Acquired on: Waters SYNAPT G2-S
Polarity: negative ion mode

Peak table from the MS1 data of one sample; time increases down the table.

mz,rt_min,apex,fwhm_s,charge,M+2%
531.078,3.90,3.2e3,5,-,-
435.126,3.90,1.8e3,11,-,-
294.137,3.90,1.7e3,7,-,-
526.228,3.90,8.7e2,8,-,-
549.252,3.90,7.5e2,4,-,-
615.062,3.90,6.3e2,5,-,-
894.385,3.90,6.1e2,5,-,-
256.155,3.91,5.3e3,5,-,-
186.114,3.91,5.0e3,4,-,-
387.201,3.91,4.7e3,5,1,-
447.126,3.91,3.7e3,4,-,-
245.139,3.91,3.5e3,7,1,-
512.269,3.91,9.7e2,4,-,-
218.046,3.91,7.0e2,4,-,-
554.101,3.91,6.7e2,51,1,-
451.159,3.91,5.3e2,7,-,-
193.035,3.93,3.4e3,4,-,-
287.149,3.93,1.5e3,6,-,-
359.133,3.93,9.0e2,4,-,-
481.134,3.93,8.0e2,7,-,-
491.082,3.93,7.7e2,4,-,-
268.119,3.93,6.4e2,7,-,-
375.109,3.93,4.3e2,4,-,-
447.091,3.95,5.0e3,4,1,-
285.181,3.95,4.5e3,4,-,-
374.087,3.95,3.4e3,4,-,-
449.142,3.95,2.5e3,5,-,-
399.163,3.95,2.5e3,4,-,-
359.123,3.95,1.1e3,6,-,-
325.092,3.95,6.7e2,4,-,-
241.144,3.95,5.8e2,5,-,-
254.856,3.95,5.6e2,10,-,-
536.177,3.95,5.3e2,7,-,-
273.134,3.95,5.3e2,7,-,-
392.079,3.95,4.3e2,8,-,-
109.029,3.96,3.3e3,83,-,-
403.194,3.96,1.8e3,7,1,-
191.075,3.96,1.0e3,4,-,-
330.840,3.96,7.6e2,55,-,-
271.052,3.96,6.0e2,6,-,-
255.123,3.96,4.3e2,4,-,-
251.128,3.98,3.1e3,4,-,-
603.061,3.98,3.1e3,5,-,-
347.133,3.98,2.8e3,4,-,-
135.009,3.98,2.1e3,44,-,-
461.070,3.98,1.9e3,5,-,-
329.064,3.98,1.8e3,5,-,-
199.097,3.98,1.6e3,5,-,-
625.043,3.98,1.4e3,4,-,-
1011.195,3.98,9.0e2,6,-,-
351.019,3.98,7.8e2,7,-,-
387.126,3.98,7.6e2,3,-,-
915.879,3.98,4.2e2,4,-,-
591.167,4.00,5.5e3,4,1,-
282.134,4.00,4.3e3,5,-,-
418.206,4.00,2.5e3,4,-,-
411.075,4.00,1.8e3,5,-,-
349.184,4.00,1.5e3,8,-,-
457.112,4.00,1.1e3,4,-,-
689.133,4.00,9.8e2,4,-,-
857.171,4.00,8.0e2,10,1,-
360.146,4.00,5.1e2,8,-,-
271.026,4.00,5.0e2,7,-,-
299.019,4.00,5.0e2,4,-,-
283.155,4.00,4.9e2,15,-,-
503.116,4.02,4.9e3,6,1,-
475.085,4.02,3.0e3,5,-,-
216.909,4.02,2.8e3,94,-,-
347.170,4.02,2.2e3,5,1,-
547.142,4.02,1.6e3,4,-,-
180.912,4.02,1.2e3,10,-,-
270.134,4.02,1.1e3,6,-,-
247.153,4.02,7.7e2,10,-,-
391.195,4.02,4.7e2,5,-,-
577.118,4.02,4.6e2,5,-,-
256.155,4.03,5.0e3,5,1,-
215.129,4.03,1.3e3,6,-,-
409.220,4.03,9.5e2,5,-,-
247.156,4.03,5.1e2,7,-,-
343.137,4.03,4.9e2,8,-,-
431.097,4.03,4.6e2,8,-,-
276.087,4.06,2.3e3,5,-,-
167.071,4.06,2.2e3,5,-,-
346.132,4.06,1.9e3,20,-,-
361.185,4.06,1.9e3,5,-,-
593.183,4.06,1.6e3,5,1,-
287.186,4.06,1.4e3,5,-,-
240.124,4.06,1.3e3,6,-,-
266.139,4.06,1.1e3,5,-,-
316.120,4.06,6.5e2,7,-,-
705.092,4.06,4.5e2,10,-,-
447.127,4.08,4.3e3,5,1,-
373.148,4.08,3.7e3,5,-,-
323.011,4.08,3.0e3,7,-,-
307.046,4.08,2.3e3,7,-,-
577.151,4.08,1.7e3,8,1,-
225.054,4.08,1.6e3,7,-,-
260.989,4.08,1.5e3,21,-,-
337.976,4.08,1.4e3,5,-,-
410.126,4.08,1.4e3,5,1,-
271.050,4.08,1.2e3,7,-,-
319.138,4.08,1.1e3,11,-,-
400.197,4.08,8.6e2,5,-,-
406.206,4.08,7.9e2,5,-,-
420.977,4.08,7.3e2,4,-,-
419.163,4.08,7.0e2,4,-,-
287.021,4.08,5.4e2,7,-,-
255.159,4.08,5.3e2,14,-,-
336.857,4.08,4.5e2,47,-,-
449.198,4.08,4.3e2,7,-,-
170.082,4.10,5.6e3,4,-,-
169.087,4.10,4.1e3,7,-,-
461.106,4.10,2.4e3,5,1,-
607.126,4.10,1.8e3,9,1,-
218.085,4.10,1.5e3,6,-,-
234.974,4.10,1.4e3,18,-,-
329.027,4.10,1.4e3,7,-,-
379.011,4.10,1.4e3,15,1,-
413.147,4.10,1.2e3,5,-,-
143.108,4.10,1.1e3,5,-,-
344.993,4.10,1.1e3,7,-,-
273.984,4.10,7.5e2,19,-,-
338.034,4.10,6.6e2,4,-,-
110.033,4.10,4.6e2,20,-,-
317.196,4.10,4.5e2,10,-,-
195.114,4.11,7.8e3,4,1,-
677.368,4.11,6.1e3,5,2,-
242.139,4.11,4.5e3,5,-,-
321.154,4.11,4.0e3,5,1,-
461.070,4.11,3.5e3,4,1,-
185.118,4.11,3.0e3,11,1,-
357.072,4.11,1.9e3,5,-,-
726.351,4.11,1.3e3,5,2,-
403.196,4.11,1.2e3,7,-,-
417.210,4.11,9.4e2,17,-,-
123.081,4.11,9.0e2,6,-,-
551.206,4.11,7.2e2,4,-,-
363.105,4.11,6.2e2,4,-,-
306.136,4.11,4.9e2,7,-,-
432.222,4.11,4.7e2,7,-,-
218.905,4.11,4.4e2,23,-,-
401.180,4.13,3.6e3,5,-,-
583.131,4.13,1.9e3,5,-,-
113.024,4.13,1.2e3,12,-,-
425.180,4.13,1.1e3,5,-,-
280.166,4.13,9.8e2,4,-,-
361.149,4.13,8.0e2,7,-,-
259.154,4.13,7.6e2,5,-,-
471.182,4.13,6.9e2,5,-,-
601.172,4.13,5.4e2,4,-,-
280.118,4.13,5.1e2,6,-,-
213.113,4.13,5.0e2,12,-,-
333.154,4.13,4.5e2,7,-,-
347.134,4.15,2.0e3,6,-,-
311.113,4.15,1.8e3,4,-,-
605.111,4.15,1.7e3,4,-,-
134.895,4.15,5.1e2,47,-,-
449.106,4.16,5.4e3,4,1,7
418.206,4.16,2.6e3,5,-,-
184.098,4.16,1.9e3,5,-,-
399.165,4.16,1.4e3,6,-,-
411.077,4.16,1.2e3,6,-,-
477.100,4.16,1.1e3,6,1,22
228.123,4.16,9.4e2,10,-,-
415.195,4.16,6.7e2,5,-,-
232.883,4.16,5.2e2,8,-,-
409.110,4.16,4.6e2,7,-,-
241.108,4.16,4.3e2,16,-,-
383.169,4.18,1.6e3,7,-,-
491.080,4.18,1.1e3,8,-,-
196.097,4.18,1.1e3,6,-,-
271.155,4.18,1.0e3,13,-,-
186.114,4.18,9.8e2,4,-,-
193.035,4.18,9.3e2,7,-,-
299.054,4.18,5.9e2,18,-,-
305.123,4.20,2.1e3,5,-,-
239.128,4.20,1.6e3,5,-,-
375.164,4.20,1.3e3,7,-,-
297.098,4.20,1.3e3,6,-,-
299.057,4.20,6.1e2,14,-,-
238.891,4.20,5.5e2,14,-,-
403.157,4.20,5.3e2,4,-,-
266.103,4.22,3.4e3,5,-,-
263.128,4.22,3.1e3,5,-,-
137.024,4.22,2.9e3,7,-,-
587.102,4.22,1.7e3,5,-,-
199.097,4.22,1.5e3,7,-,-
139.077,4.22,1.3e3,6,-,-
345.154,4.22,1.0e3,17,-,-
405.211,4.22,9.4e2,4,-,-
281.102,4.22,7.7e2,4,-,-
307.129,4.22,6.4e2,5,-,-
289.127,4.22,6.2e2,4,-,-
214.108,4.24,6.8e3,5,1,-
334.056,4.24,2.4e3,6,-,-
201.113,4.24,9.6e2,5,-,-
377.180,4.26,2.2e3,5,1,-
173.082,4.26,2.2e3,4,-,-
129.092,4.26,9.5e2,6,-,-
236.092,4.26,8.0e2,39,-,-
